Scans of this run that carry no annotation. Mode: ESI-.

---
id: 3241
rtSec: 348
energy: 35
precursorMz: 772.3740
mz: [594.3801, 158.9744, 462.2837, 726.4783, 100.9329, 115.9201, 299.8268, 380.1077, 99.0921]
height: [999, 766, 751, 634, 585, 391, 236, 231, 113]

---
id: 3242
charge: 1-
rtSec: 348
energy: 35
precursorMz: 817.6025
mz: [771.5970, 514.4365, 532.4467, 252.7558, 772.6635, 389.6786, 252.9040, 167.8313, 278.2947, 219.1184, 130.0872, 124.9613, 114.9661, 91.9792, 88.9137]
height: [999, 292, 181, 148, 144, 140, 137, 135, 125, 121, 105, 104, 80, 73, 66]

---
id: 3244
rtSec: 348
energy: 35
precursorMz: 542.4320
mz: [338.2799, 206.9434, 129.8694, 277.2082, 161.8861, 73.8936]
height: [999, 976, 952, 934, 930, 859]

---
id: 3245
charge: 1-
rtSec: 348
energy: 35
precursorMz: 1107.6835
mz: [1071.7050, 1027.6833, 1067.4980, 272.7065, 201.2389, 124.9871, 109.0425]
height: [999, 492, 237, 200, 180, 163, 136]

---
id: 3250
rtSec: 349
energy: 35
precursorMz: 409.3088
mz: [409.3094, 391.2307, 135.0344, 98.9146, 140.1202, 283.0078, 246.8228]
height: [999, 235, 156, 153, 152, 147, 139]

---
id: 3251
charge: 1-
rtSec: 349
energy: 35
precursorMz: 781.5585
mz: [745.5820, 781.5584, 502.4363, 520.4457, 488.4163, 130.0865, 461.9892, 281.8025, 456.1593, 147.0573, 158.0089, 116.9255, 93.9418, 89.8968, 87.9308]
height: [999, 674, 425, 342, 126, 119, 103, 102, 100, 86, 75, 67, 65, 58, 46]

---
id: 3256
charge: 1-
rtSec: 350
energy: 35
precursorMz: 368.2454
mz: [324.0920, 224.0758, 296.0973, 268.0661, 199.0446, 107.1394, 70.0187, 183.0494, 230.1354, 82.0634]
height: [999, 628, 517, 332, 292, 217, 194, 176, 174, 162]

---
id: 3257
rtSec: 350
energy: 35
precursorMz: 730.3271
mz: [684.4359, 462.2880, 552.3383, 594.3846, 158.9752, 115.9206, 100.9334, 634.5642, 419.7023, 465.9543, 120.9921, 526.5239, 107.1351, 197.7641, 101.0252]
height: [999, 808, 737, 396, 254, 241, 231, 183, 141, 141, 132, 129, 126, 117, 114]

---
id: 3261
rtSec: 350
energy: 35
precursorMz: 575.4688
mz: [575.4694, 312.3047, 506.7512, 84.9854, 263.8110, 83.0387]
height: [999, 21, 19, 18, 18, 18]

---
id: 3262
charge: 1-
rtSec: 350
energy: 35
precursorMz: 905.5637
mz: [158.9746, 100.9329, 519.3384, 754.1793, 377.1551, 616.0359, 701.3819, 170.8889, 142.0924, 159.1012, 113.9475, 128.0516, 98.0379]
height: [999, 642, 435, 420, 396, 386, 341, 299, 264, 260, 234, 228, 169]

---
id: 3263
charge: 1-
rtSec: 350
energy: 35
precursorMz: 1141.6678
mz: [1105.6929, 1042.6440, 233.8899, 380.0267, 968.5670, 937.9116, 827.4198, 107.1201]
height: [999, 535, 461, 445, 444, 414, 404, 242]

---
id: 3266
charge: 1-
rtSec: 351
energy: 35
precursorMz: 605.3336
mz: [100.9329, 158.9746, 115.9200, 112.9850, 260.8930, 531.9372, 118.9081, 129.1323]
height: [999, 868, 615, 198, 141, 117, 110, 99]

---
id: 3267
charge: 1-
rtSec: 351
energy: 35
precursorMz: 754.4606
mz: [253.2160, 686.4738, 687.7492, 644.6464, 276.2353, 555.7004, 423.4302, 330.8373, 197.9889, 182.1454, 178.1423, 207.8685, 114.9450, 95.9052, 98.1116]
height: [999, 683, 162, 159, 154, 145, 145, 139, 131, 127, 116, 114, 79, 79, 72]

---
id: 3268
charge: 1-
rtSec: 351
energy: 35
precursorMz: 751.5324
mz: [751.5339, 693.4923, 736.5096, 721.4870, 244.2880, 611.0430, 262.7930, 666.7714, 441.1456, 706.2745, 345.3711, 517.5751, 277.7495, 136.1644, 112.9848, 122.9594, 88.9727, 91.9053]
height: [999, 467, 354, 321, 103, 98, 95, 95, 89, 82, 82, 82, 66, 63, 62, 58, 45, 42]

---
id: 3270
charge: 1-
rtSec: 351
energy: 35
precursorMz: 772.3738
mz: [158.9745, 594.3812, 726.4784, 462.2848, 100.9329, 115.9203, 312.8607, 198.7930, 410.7625, 170.1484, 140.1458, 135.9070, 135.9172]
height: [999, 780, 654, 558, 479, 340, 176, 174, 173, 162, 148, 124, 123]

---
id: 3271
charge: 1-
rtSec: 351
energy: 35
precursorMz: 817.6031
mz: [771.5968, 528.4514, 532.4481, 514.4341, 790.1642, 306.1990, 620.8542, 639.9727, 462.8005, 338.1266, 132.0752, 90.0082]
height: [999, 309, 302, 296, 211, 183, 179, 172, 154, 150, 113, 80]

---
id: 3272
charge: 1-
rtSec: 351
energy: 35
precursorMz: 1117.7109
mz: [1071.7054, 1027.6808, 569.4495, 205.9277, 313.3240, 254.0475, 700.1072, 644.8748, 493.3759, 289.9903, 156.9431, 160.1004, 154.0517, 124.1059, 115.9205]
height: [999, 425, 270, 247, 229, 226, 225, 218, 216, 213, 183, 174, 166, 139, 130]

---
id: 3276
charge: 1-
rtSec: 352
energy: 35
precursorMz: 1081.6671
mz: [1045.6908, 1001.6665, 643.7410, 119.0556, 115.0469, 125.1199]
height: [999, 691, 297, 198, 190, 180]

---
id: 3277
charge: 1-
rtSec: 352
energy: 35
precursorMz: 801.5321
mz: [673.5235, 112.9850, 730.9044, 309.3085, 297.8709, 227.2770]
height: [999, 991, 927, 821, 798, 722]

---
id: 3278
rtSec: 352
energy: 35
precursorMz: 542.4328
mz: [292.9874, 508.6049, 356.1154, 250.2415, 124.9070, 140.1297]
height: [999, 973, 908, 846, 777, 769]

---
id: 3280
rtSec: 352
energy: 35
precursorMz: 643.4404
mz: [575.4702, 451.3777, 181.0861, 479.3736, 517.9826, 165.0911, 98.9811, 488.9277, 147.8079, 371.7022, 465.2756, 175.9571, 118.0801, 263.8591]
height: [999, 972, 477, 245, 162, 159, 158, 158, 150, 146, 143, 138, 132, 132]

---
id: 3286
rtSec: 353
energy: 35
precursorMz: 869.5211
mz: [112.9848, 680.4461, 386.8546, 449.0553, 180.9718, 777.4935, 259.2487, 107.1434, 136.9357, 124.8379, 135.0796, 101.0006, 98.8982, 91.9299]
height: [999, 748, 726, 680, 656, 649, 630, 581, 580, 508, 446, 369, 343, 313]

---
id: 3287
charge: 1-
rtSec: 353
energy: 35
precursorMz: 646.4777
mz: [600.4725, 107.0503, 405.0007, 97.0582, 85.9164, 322.0305, 216.8397]
height: [999, 152, 144, 143, 142, 138, 131]

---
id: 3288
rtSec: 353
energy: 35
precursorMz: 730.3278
mz: [684.4352, 462.2877, 552.3384, 594.3853, 158.9757, 100.9335, 375.2383, 115.9205, 257.0011, 320.8423, 655.7570, 444.1974, 188.0839, 117.8619, 155.9038, 473.2750, 234.1932, 192.8540, 100.0914]
height: [999, 881, 880, 545, 313, 238, 225, 178, 156, 152, 134, 126, 122, 120, 120, 120, 114, 110, 104]

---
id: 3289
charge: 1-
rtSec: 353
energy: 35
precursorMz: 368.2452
mz: [324.0917, 224.0759, 296.0979, 199.0445, 251.9976, 183.0491, 233.7446, 315.3770, 353.6742, 238.0925, 303.2138, 70.9012, 157.8089]
height: [999, 948, 338, 271, 251, 241, 196, 192, 189, 187, 180, 179, 173]

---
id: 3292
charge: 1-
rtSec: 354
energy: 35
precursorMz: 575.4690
mz: [575.4689, 106.9879, 79.9568, 223.9915, 99.8554, 170.0784]
height: [999, 15, 14, 13, 12, 12]

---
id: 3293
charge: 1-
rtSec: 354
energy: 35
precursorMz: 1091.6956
mz: [1045.6859, 1001.6647, 418.2078, 1006.1699, 392.3781, 306.6747, 576.0483, 203.7911, 283.1843, 173.1124, 151.1012, 123.9360]
height: [999, 254, 182, 135, 133, 124, 123, 117, 113, 109, 97, 81]

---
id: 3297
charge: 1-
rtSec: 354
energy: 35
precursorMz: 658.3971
mz: [614.3932, 482.2948, 481.2972, 480.2938, 177.1878, 421.7603]
height: [999, 790, 318, 243, 147, 128]

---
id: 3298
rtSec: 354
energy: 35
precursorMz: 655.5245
mz: [111.0557, 609.5178, 155.0453, 476.8055, 544.9495, 536.8002, 480.2974, 584.7416, 106.0662, 104.9322, 126.1665, 395.2296, 442.4872, 132.0695]
height: [999, 899, 893, 514, 506, 484, 482, 466, 458, 456, 424, 423, 418, 386]

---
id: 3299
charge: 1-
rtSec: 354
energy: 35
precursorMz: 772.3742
mz: [462.2843, 594.3804, 158.9744, 726.4794, 100.9329, 115.9199, 284.2503, 223.1873, 399.7178, 142.0884, 122.0098, 177.7971, 139.1798, 104.9704]
height: [999, 884, 752, 639, 499, 214, 205, 181, 170, 149, 145, 139, 136, 104]

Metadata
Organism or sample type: Homo sapiens
Mass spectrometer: Obitrap ID-X Tribrid
Study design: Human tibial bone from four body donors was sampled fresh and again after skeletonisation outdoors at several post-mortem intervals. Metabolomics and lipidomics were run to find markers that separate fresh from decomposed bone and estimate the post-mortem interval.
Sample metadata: material: tibial bone; method: HILIC, negative ESI, metabolomics; time: 834 days post-mortem; clinical group: deceased body donor; decomposition stage: Skeletonised
Data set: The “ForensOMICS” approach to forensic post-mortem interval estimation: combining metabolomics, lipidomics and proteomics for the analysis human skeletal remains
